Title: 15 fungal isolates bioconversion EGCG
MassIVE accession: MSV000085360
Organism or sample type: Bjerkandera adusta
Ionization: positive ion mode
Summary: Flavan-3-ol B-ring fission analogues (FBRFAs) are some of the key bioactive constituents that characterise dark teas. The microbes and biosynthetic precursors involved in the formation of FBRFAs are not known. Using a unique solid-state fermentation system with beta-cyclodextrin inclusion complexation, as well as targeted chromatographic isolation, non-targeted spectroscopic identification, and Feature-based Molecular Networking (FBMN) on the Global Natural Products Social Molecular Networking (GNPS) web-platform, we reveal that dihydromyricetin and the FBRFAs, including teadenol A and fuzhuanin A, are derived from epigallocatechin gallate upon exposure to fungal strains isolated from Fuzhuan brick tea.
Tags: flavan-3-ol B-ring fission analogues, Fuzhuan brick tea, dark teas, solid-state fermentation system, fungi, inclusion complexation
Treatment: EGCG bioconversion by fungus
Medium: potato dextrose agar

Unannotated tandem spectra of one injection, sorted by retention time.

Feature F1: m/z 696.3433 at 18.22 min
- Top: 637.308
- High: 638.312 696.344
- Mid: 147.117 337.023 393.083 525.181 581.242 582.246 639.317
- Low: 239.043

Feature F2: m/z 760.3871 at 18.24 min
- Top: 124.087
- Mid: 123.090 125.079 126.066 760.385

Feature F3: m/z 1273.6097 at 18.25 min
- Top: 637.306 1273.611
- Mid: 581.242 582.250 638.314
- Low: 639.302

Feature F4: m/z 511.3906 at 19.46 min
- Top: 126.066
- Mid: 124.087 125.072 244.186
- Low: 127.068

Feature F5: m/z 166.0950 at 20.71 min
- Top: 124.085
- High: 166.096
- Mid: 83.059 107.066 125.086

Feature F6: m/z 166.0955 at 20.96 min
- Top: 124.086 166.097
- Mid: 83.058 107.061 125.085

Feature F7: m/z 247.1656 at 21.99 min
- Top: 124.087
- High: 247.164
- Mid: 125.086 148.085 189.113 206.139
- Low: 107.053 165.107
